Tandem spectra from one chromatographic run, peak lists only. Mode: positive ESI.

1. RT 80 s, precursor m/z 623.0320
287.9481; 5
289.9443; 7
331.9541; 9
351.9599; 7
353.9584; 5
393.9709; 17
411.9825; 4
413.9774; 14
415.9736; 12
455.9876; 17
457.9845; 5
475.9940; 21
477.9898; 36
478.9875; 4
540.0063; 91
541.0081; 9
558.0172; 32
623.0324; 100

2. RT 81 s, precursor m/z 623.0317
289.9442; 5
291.9392; 5
331.9558; 9
333.9507; 4
349.9636; 3
351.9615; 9
353.9582; 4
393.9711; 19
413.9773; 14
415.9731; 12
455.9883; 16
457.9857; 4
475.9937; 18
477.9900; 31
478.9906; 4
540.0063; 87
541.0087; 9
558.0170; 32
559.0184; 4
623.0324; 100

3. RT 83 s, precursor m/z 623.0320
289.9440; 6
331.9552; 10
351.9607; 7
353.9568; 4
393.9703; 17
413.9772; 12
415.9713; 11
455.9884; 16
457.9852; 5
475.9938; 20
477.9897; 34
478.9873; 4
540.0056; 84
541.0109; 10
558.0164; 31
623.0322; 100

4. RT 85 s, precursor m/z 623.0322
287.9486; 3
289.9458; 5
291.9397; 4
331.9559; 9
351.9610; 6
353.9575; 4
393.9711; 18
395.9667; 4
413.9763; 13
415.9725; 13
455.9893; 15
457.9822; 4
475.9940; 19
477.9905; 30
540.0058; 82
541.0095; 10
558.0172; 29
623.0316; 100

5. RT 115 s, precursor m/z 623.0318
287.9485; 4
289.9444; 5
331.9538; 7
351.9602; 5
353.9547; 4
393.9709; 17
413.9762; 12
415.9727; 12
455.9887; 15
457.9840; 4
475.9937; 18
477.9903; 31
540.0068; 88
541.0103; 9
558.0166; 33
623.0319; 100

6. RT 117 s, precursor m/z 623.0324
287.9485; 4
289.9454; 5
331.9546; 11
351.9608; 7
353.9560; 5
393.9721; 17
413.9765; 11
415.9734; 13
455.9887; 16
457.9830; 6
475.9935; 20
477.9899; 33
478.9924; 4
540.0069; 85
541.0090; 10
558.0162; 32
559.0200; 4
623.0323; 100

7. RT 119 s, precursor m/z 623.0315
287.9474; 4
289.9431; 5
331.9553; 8
333.9469; 4
351.9610; 6
353.9561; 5
373.9641; 4
391.9752; 4
393.9705; 17
395.9664; 4
413.9760; 12
415.9736; 11
455.9871; 16
457.9826; 6
475.9937; 18
477.9892; 35
540.0059; 86
541.0089; 9
558.0170; 34
559.0176; 4
623.0314; 100

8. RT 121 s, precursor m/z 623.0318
287.9492; 4
289.9431; 6
290.9298; 4
291.9395; 4
331.9548; 9
351.9627; 7
353.9562; 4
373.9657; 4
393.9715; 16
395.9677; 3
413.9774; 13
415.9721; 14
455.9876; 15
457.9856; 6
475.9936; 19
477.9901; 34
540.0065; 84
541.0103; 10
558.0167; 32
559.0216; 5
623.0322; 100

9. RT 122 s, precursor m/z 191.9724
83.0628; 7
110.0725; 31
123.0434; 24
131.0016; 3
138.0676; 100
150.9672; 3

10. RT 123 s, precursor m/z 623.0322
269.9369; 4
287.9483; 3
289.9449; 4
331.9547; 10
351.9594; 7
353.9571; 4
393.9702; 18
413.9762; 12
415.9734; 13
455.9869; 16
457.9853; 6
475.9945; 18
477.9904; 34
478.9922; 5
540.0067; 86
541.0101; 8
558.0170; 33
559.0183; 4
623.0323; 100

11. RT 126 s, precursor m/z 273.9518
110.0726; 8
134.9174; 4
138.0678; 43
195.0885; 100
196.0921; 13
234.9545; 3

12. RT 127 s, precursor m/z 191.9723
83.0623; 3
109.0386; 4
110.0725; 29
123.0438; 17
132.9572; 3
138.0674; 100
146.0603; 3

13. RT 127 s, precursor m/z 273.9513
110.0732; 6
134.9210; 5
138.0672; 43
139.0682; 4
150.9507; 6
152.9306; 6
168.9648; 5
183.9520; 5
185.9677; 5
195.0886; 100
196.0903; 11
197.1276; 3
234.9597; 3

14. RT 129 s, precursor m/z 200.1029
131.0632; 4
156.0574; 3
157.0707; 7
158.0750; 7
174.9799; 3
184.0753; 100
185.0777; 12
200.1017; 14

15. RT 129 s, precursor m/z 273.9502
90.9510; 5
134.9216; 11
138.0665; 46
152.9322; 12
166.9998; 5
185.9650; 6
195.0884; 100
196.0938; 15
197.1274; 11
199.1059; 6

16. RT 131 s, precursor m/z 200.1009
130.0647; 4
131.0607; 4
157.0681; 7
158.0726; 5
174.9854; 5
182.0717; 6
184.0754; 100
185.0793; 14
200.1019; 13

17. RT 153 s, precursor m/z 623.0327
289.9465; 5
317.0660; 5
331.9533; 7
351.9613; 4
353.9578; 4
393.9715; 14
413.9777; 12
415.9733; 11
455.9880; 14
457.9848; 5
475.9945; 18
477.9902; 28
540.0065; 76
541.0081; 10
558.0170; 31
559.0172; 4
623.0322; 100

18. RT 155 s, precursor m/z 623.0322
289.9466; 5
317.0669; 5
331.9552; 8
351.9610; 7
353.9549; 5
393.9710; 15
413.9775; 12
415.9721; 12
455.9885; 19
457.9832; 5
475.9941; 19
477.9892; 31
478.9860; 4
540.0060; 79
541.0090; 10
558.0166; 29
559.0195; 4
623.0331; 100

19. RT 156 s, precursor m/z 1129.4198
377.1466; 100
378.1501; 20
399.1290; 36
400.1326; 12
415.1116; 3

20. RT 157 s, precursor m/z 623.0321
289.9439; 6
331.9546; 8
351.9597; 6
353.9541; 4
393.9710; 15
395.9671; 4
413.9766; 10
415.9734; 12
455.9872; 15
457.9832; 4
475.9933; 17
477.9894; 32
478.9888; 4
540.0053; 77
541.0087; 9
558.0167; 28
559.0180; 4
623.0320; 100

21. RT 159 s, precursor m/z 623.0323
289.9436; 4
331.9553; 7
351.9602; 6
393.9709; 13
395.9679; 4
413.9769; 10
415.9727; 12
455.9876; 14
457.9827; 4
475.9931; 17
477.9895; 29
540.0069; 77
541.0090; 8
558.0167; 29
559.0138; 4
623.0324; 100

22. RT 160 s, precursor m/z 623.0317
269.9384; 4
289.9434; 5
331.9555; 10
333.9531; 4
351.9611; 7
353.9584; 4
373.9655; 3
393.9716; 18
413.9782; 13
415.9729; 13
455.9882; 17
457.9819; 5
475.9945; 19
477.9896; 36
540.0063; 84
541.0107; 10
558.0172; 30
559.0209; 4
623.0324; 100

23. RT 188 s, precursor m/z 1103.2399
163.0405; 8
185.0236; 15
221.0411; 11
383.0755; 100
384.0779; 26
385.0818; 5
405.0586; 8

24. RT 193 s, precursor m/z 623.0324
233.0803; 8
289.9444; 5
331.9548; 8
351.9602; 6
353.9569; 4
393.9715; 14
413.9770; 12
415.9731; 11
455.9890; 15
457.9816; 5
475.9945; 17
477.9898; 31
540.0065; 75
541.0084; 8
558.0170; 30
559.0199; 4
623.0323; 100

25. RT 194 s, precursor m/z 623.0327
289.9445; 5
291.9386; 4
331.9546; 8
351.9604; 6
353.9553; 4
393.9717; 16
395.9677; 4
413.9785; 10
415.9732; 9
455.9868; 14
457.9866; 5
475.9952; 17
477.9899; 33
540.0059; 80
541.0089; 8
558.0164; 29
623.0317; 100

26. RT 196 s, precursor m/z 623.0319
289.9431; 4
291.9404; 4
331.9544; 10
351.9610; 5
353.9581; 4
393.9711; 18
413.9771; 12
415.9720; 11
455.9870; 13
457.9823; 4
475.9935; 17
477.9897; 32
478.9886; 4
540.0060; 82
541.0104; 9
558.0167; 31
623.0325; 100

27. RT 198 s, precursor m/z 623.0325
107.9689; 4
289.9433; 5
331.9548; 9
351.9623; 6
353.9586; 4
393.9712; 12
413.9777; 10
415.9727; 12
455.9883; 16
457.9836; 5
475.9926; 14
477.9894; 30
540.0065; 75
541.0098; 8
558.0163; 29
623.0322; 100

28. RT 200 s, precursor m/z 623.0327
287.9495; 4
289.9459; 5
331.9548; 9
351.9609; 7
353.9556; 4
373.9660; 3
393.9706; 14
413.9785; 11
415.9737; 11
455.9877; 14
457.9843; 5
475.9940; 17
477.9903; 32
540.0057; 76
541.0103; 8
558.0172; 27
623.0328; 100

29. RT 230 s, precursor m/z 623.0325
289.9435; 6
290.9289; 4
291.9395; 4
331.9542; 9
333.9503; 4
351.9609; 8
353.9567; 5
393.9704; 19
413.9766; 13
415.9739; 14
455.9869; 18
457.9838; 5
475.9943; 20
477.9895; 33
478.9836; 4
540.0062; 89
541.0099; 11
558.0168; 33
623.0323; 100

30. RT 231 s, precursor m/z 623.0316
125.9928; 4
289.9438; 5
290.9293; 3
331.9541; 9
351.9591; 7
353.9561; 5
373.9634; 3
393.9706; 16
413.9760; 11
415.9737; 11
455.9877; 17
457.9828; 5
475.9930; 20
477.9901; 31
540.0060; 82
541.0090; 10
558.0161; 29
559.0197; 4
623.0320; 100

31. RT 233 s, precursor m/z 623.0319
287.9478; 5
289.9435; 5
331.9544; 9
351.9606; 8
353.9562; 5
393.9715; 20
413.9774; 14
415.9727; 14
455.9884; 15
457.9845; 5
475.9927; 25
477.9896; 37
478.9909; 4
540.0066; 88
541.0080; 9
558.0159; 31
623.0323; 100

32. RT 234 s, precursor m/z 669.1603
137.0248; 19
145.0289; 18
149.0589; 5
151.0425; 6
153.0184; 19
161.0616; 5
177.0562; 100
177.1138; 6
178.0616; 12
219.0685; 21
220.0677; 5
226.0651; 4
253.0852; 10
259.0994; 5
273.0438; 19
285.1083; 5
295.0575; 6
297.0753; 6
299.0923; 4
300.0906; 6
303.0546; 5
325.0735; 17
367.1165; 28
451.1083; 29
499.0808; 4
501.0885; 5
502.0857; 5
622.0303; 11

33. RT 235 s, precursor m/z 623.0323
289.9441; 4
331.9532; 9
333.9508; 4
351.9603; 7
393.9723; 16
395.9664; 4
413.9780; 13
415.9736; 14
455.9875; 18
457.9848; 5
475.9944; 21
477.9896; 33
540.0059; 88
541.0091; 11
558.0179; 31
623.0319; 100

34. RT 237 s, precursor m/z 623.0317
289.9435; 6
291.9396; 4
329.9578; 4
331.9532; 8
351.9602; 8
353.9559; 4
373.9658; 4
393.9711; 19
395.9674; 4
413.9777; 13
415.9726; 13
455.9879; 15
457.9854; 5
475.9938; 19
477.9894; 31
478.9894; 4
540.0064; 87
541.0108; 9
558.0164; 33
623.0323; 100

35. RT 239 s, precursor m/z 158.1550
62.0196; 4
63.9992; 12
79.0229; 100
80.0256; 5
81.0179; 11
95.0107; 6
116.9864; 4

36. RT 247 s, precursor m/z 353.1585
115.0543; 1
117.0338; 2
123.0442; 2
135.0449; 3
137.0601; 2
145.0303; 8
145.1044; 1
146.0371; 1
147.0464; 1
149.0598; 2
161.0623; 3
163.0407; 15
163.0742; 1
168.9724; 1
177.0581; 7
239.0712; 3
271.0977; 5
353.1582; 100

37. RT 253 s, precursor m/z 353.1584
135.0510; 4
163.0399; 11
177.0527; 5
215.0555; 4
267.1205; 6
353.1576; 100

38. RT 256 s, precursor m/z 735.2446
145.0291; 17
177.0553; 100
178.0584; 11
219.0667; 6

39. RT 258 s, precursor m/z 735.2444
137.0621; 3
145.0292; 11
177.0554; 100
178.0587; 12
219.0657; 10
327.1224; 6
339.1237; 3
517.1913; 3
622.0377; 4

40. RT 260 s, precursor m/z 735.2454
107.9663; 3
145.0297; 14
177.0560; 100
178.0589; 11
219.0667; 8
327.1240; 6
393.1353; 4

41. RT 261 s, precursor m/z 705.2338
84.0811; 8
107.9677; 8
145.0291; 13
147.0446; 76
177.0562; 100
189.0556; 6
219.0652; 35
243.0658; 6
277.9206; 5
297.1139; 14
323.0877; 6
327.1233; 14
337.1089; 8
361.1039; 5
365.1353; 6
366.1425; 7
368.1101; 6
622.0241; 10
644.0080; 13

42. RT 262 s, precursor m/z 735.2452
145.0295; 10
177.0553; 100
178.0596; 12
219.0661; 21
220.0695; 3
327.1237; 9
339.1245; 3
367.1172; 4

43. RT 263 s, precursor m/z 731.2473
107.9676; 3
145.0302; 26
177.0558; 100
178.0594; 5
219.0665; 18
327.1249; 10
337.1016; 3
361.1056; 8
367.1211; 5
391.1133; 7
393.1297; 4

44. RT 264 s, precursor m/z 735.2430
145.0301; 13
177.0554; 100
178.0597; 8
219.0661; 17
327.1210; 6
367.1203; 5

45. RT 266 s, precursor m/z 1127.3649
391.1162; 100
392.1204; 21
393.1223; 4
409.1263; 17
410.1277; 4
759.2290; 10
760.2295; 4
761.2255; 8

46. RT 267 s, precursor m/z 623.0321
289.9434; 6
331.9549; 8
351.9601; 8
393.9716; 15
413.9781; 9
415.9731; 9
455.9878; 12
475.9932; 16
477.9906; 26
540.0065; 79
541.0115; 10
558.0164; 27
623.0327; 100

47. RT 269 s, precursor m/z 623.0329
289.9454; 5
331.9548; 7
351.9593; 6
393.9719; 15
413.9772; 9
415.9709; 9
455.9879; 14
457.9828; 4
475.9944; 19
477.9901; 28
540.0054; 77
541.0105; 8
558.0169; 28
623.0321; 100

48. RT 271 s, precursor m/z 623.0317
289.9442; 4
291.9385; 4
331.9545; 8
333.9500; 4
351.9606; 7
353.9539; 4
373.9642; 4
393.9707; 17
395.9684; 4
413.9767; 12
415.9728; 13
455.9879; 14
457.9838; 4
475.9937; 19
477.9900; 32
540.0059; 81
541.0114; 9
558.0156; 30
623.0318; 100

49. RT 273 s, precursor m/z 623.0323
289.9446; 4
331.9543; 8
351.9602; 5
353.9559; 4
373.9649; 4
393.9716; 15
413.9761; 11
415.9746; 10
455.9885; 13
457.9847; 5
475.9948; 16
477.9899; 33
478.9858; 4
540.0065; 78
541.0089; 9
558.0169; 29
623.0321; 100

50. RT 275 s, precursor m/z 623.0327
125.9929; 4
289.9423; 5
331.9541; 9
351.9612; 6
353.9574; 4
373.9630; 4
393.9709; 18
395.9677; 4
413.9762; 11
415.9712; 13
455.9884; 14
457.9836; 6
475.9937; 21
477.9886; 33
478.9821; 4
540.0070; 87
541.0069; 9
558.0175; 28
623.0323; 100

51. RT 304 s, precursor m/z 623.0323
289.9446; 5
331.9552; 8
351.9617; 6
353.9554; 5
393.9709; 17
395.9662; 4
413.9766; 14
415.9731; 11
455.9874; 14
457.9853; 5
475.9945; 19
477.9891; 35
478.9880; 4
540.0060; 82
541.0106; 9
558.0169; 30
559.0200; 5
623.0325; 100

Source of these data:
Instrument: impact HD
Material: mixture of 33 dietary reference standards
Run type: standard
Title: Mixture of 33 substrates commonly found in diet - Stability test
Tags: chemical standards, food compounds
